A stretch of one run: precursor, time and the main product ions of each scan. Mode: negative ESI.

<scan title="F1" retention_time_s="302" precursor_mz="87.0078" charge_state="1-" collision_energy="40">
<mz>87.0021 86.9772</mz>
<ab>100 1</ab>
</scan>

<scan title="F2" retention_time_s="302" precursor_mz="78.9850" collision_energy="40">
<mz>63.9613 78.9848</mz>
<ab>100 15</ab>
</scan>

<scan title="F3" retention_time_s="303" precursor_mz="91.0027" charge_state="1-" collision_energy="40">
<mz>55.3824 83.6665</mz>
<ab>100 99</ab>
</scan>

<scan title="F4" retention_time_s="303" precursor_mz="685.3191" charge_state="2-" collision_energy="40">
<mz>685.3179 227.1400 676.3111 183.1486 324.1562 667.2945 96.0077 113.0706 617.2698 153.0298 166.0861 130.0863 170.0931 203.0810 110.0237 670.3089 117.0656 114.0548 167.0822 210.0859 626.2801 577.2788</mz>
<ab>100 25 17 7 6 6 6 6 6 5 4 4 4 4 4 4 3 2 2 2 2 2</ab>
</scan>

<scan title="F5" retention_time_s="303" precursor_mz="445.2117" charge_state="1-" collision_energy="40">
<mz>445.2110 116.0702 129.1022 127.0498 175.0531 216.7682 242.1838 173.0928 128.0333 130.0859 99.0547 109.0399</mz>
<ab>100 14 14 13 11 10 8 6 5 4 4 4</ab>
</scan>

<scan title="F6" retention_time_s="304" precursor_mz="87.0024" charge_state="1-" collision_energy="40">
<mz>87.0021</mz>
<ab>100</ab>
</scan>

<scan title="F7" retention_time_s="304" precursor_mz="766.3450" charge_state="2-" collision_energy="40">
<mz>721.3275 766.3517 685.3141 227.1398 127.0503 712.3151 324.1571 305.5111 183.1482 757.3456 214.5121 113.0710 736.3262 153.0295 170.0927 166.0869 203.0819 130.0863 748.3277 676.3170 706.3221 721.0353</mz>
<ab>100 81 46 36 13 13 13 11 11 10 10 9 9 9 7 7 7 6 6 6 5 5</ab>
</scan>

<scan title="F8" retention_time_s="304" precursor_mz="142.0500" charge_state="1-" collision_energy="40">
<mz>142.0475 114.0926</mz>
<ab>100 47</ab>
</scan>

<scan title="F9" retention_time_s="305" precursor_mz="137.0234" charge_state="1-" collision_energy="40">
<mz>93.0333 137.0224</mz>
<ab>100 49</ab>
</scan>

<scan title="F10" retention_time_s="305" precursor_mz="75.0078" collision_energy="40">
<mz>75.0075 72.9921</mz>
<ab>100 5</ab>
</scan>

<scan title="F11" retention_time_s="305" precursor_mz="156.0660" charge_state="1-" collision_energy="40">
<mz>156.0623 82.0650 113.0597</mz>
<ab>100 41 11</ab>
</scan>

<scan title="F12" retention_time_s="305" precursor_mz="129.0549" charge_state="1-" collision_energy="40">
<mz>129.0563 85.0284 100.8794 71.8756</mz>
<ab>100 91 17 16</ab>
</scan>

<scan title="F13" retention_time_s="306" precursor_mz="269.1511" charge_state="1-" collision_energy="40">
<mz>143.1183 141.1031 216.1910 225.1644 139.0870 127.0869 196.1356 169.0943 116.0684 74.0239 129.1032 183.1126</mz>
<ab>100 83 82 57 48 48 39 37 37 32 31 30</ab>
</scan>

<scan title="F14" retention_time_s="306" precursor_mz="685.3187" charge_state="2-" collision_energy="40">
<mz>685.3170 227.1396 676.3110 183.1489 324.1561 96.0079 113.0710 617.2742 153.0294 670.3111 166.0863 203.0819 170.0923 130.0862 110.0238 117.0659 1143.4911 626.2807 663.3052 167.0808 210.0869 577.2814</mz>
<ab>100 24 20 8 6 6 6 5 5 5 4 4 3 3 3 3 3 3 3 2 2 2</ab>
</scan>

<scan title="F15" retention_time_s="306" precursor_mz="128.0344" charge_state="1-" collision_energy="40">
<mz>128.0341 82.0281</mz>
<ab>100 2</ab>
</scan>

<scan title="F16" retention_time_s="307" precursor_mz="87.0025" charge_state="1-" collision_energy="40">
<mz>87.0022</mz>
<ab>100</ab>
</scan>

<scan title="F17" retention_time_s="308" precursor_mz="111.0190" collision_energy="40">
<mz>111.0193 67.0180</mz>
<ab>100 7</ab>
</scan>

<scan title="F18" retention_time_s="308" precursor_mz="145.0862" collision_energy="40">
<mz>99.0803 145.0854 100.9327 115.9195 80.9640 101.0590 83.0490</mz>
<ab>100 99 38 26 17 11 6</ab>
</scan>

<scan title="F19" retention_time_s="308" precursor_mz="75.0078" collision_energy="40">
<mz>75.0077 72.9925</mz>
<ab>100 5</ab>
</scan>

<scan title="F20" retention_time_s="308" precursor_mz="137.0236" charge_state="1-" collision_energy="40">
<mz>93.0335 137.0221 109.0281</mz>
<ab>100 46 3</ab>
</scan>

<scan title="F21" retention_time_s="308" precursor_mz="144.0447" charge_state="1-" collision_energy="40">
<mz>144.0442 100.0752 106.9606</mz>
<ab>100 3 1</ab>
</scan>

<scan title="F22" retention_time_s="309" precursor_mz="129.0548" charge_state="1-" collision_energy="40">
<mz>129.0571 85.0279 84.9834</mz>
<ab>100 57 21</ab>
</scan>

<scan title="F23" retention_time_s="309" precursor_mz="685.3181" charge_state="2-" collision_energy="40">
<mz>685.3174 227.1395 676.3112 183.1490 324.1562 96.0077 113.0708 617.2711 153.0299 670.3129 166.0861 130.0859 203.0807 667.3046 663.3013 170.0931 626.2819 110.0241 128.0331 1143.5115 117.0660 167.0827</mz>
<ab>100 22 18 7 7 5 5 5 4 4 4 3 3 3 3 3 3 3 2 2 2 2</ab>
</scan>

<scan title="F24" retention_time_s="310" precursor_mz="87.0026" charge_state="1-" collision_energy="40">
<mz>87.0022 87.0271</mz>
<ab>100 1</ab>
</scan>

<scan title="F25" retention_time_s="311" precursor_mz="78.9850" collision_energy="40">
<mz>63.9613 78.9847</mz>
<ab>100 16</ab>
</scan>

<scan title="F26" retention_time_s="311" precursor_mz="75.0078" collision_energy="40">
<mz>75.0076 72.9918</mz>
<ab>100 5</ab>
</scan>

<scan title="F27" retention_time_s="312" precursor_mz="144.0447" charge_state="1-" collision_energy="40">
<mz>144.0441 100.0754 102.0549 79.9565</mz>
<ab>100 2 2 1</ab>
</scan>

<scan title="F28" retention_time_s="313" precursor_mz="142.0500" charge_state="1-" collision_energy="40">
<mz>114.0912 82.6922 108.5945 109.2469</mz>
<ab>100 82 66 63</ab>
</scan>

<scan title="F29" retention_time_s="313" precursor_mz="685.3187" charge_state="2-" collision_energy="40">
<mz>685.3196 227.1401 676.3115 183.1503 96.0082 113.0709 128.0334 667.3072 617.2767 130.0861 324.1577 670.3109 203.0818 153.0297 166.0862 117.0652 170.0916 110.0236 626.2745 127.0505 167.0821 124.0390</mz>
<ab>100 21 17 6 6 6 4 4 4 4 4 4 4 4 4 3 3 3 3 2 2 2</ab>
</scan>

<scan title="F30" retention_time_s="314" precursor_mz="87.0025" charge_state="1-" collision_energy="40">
<mz>87.0022</mz>
<ab>100</ab>
</scan>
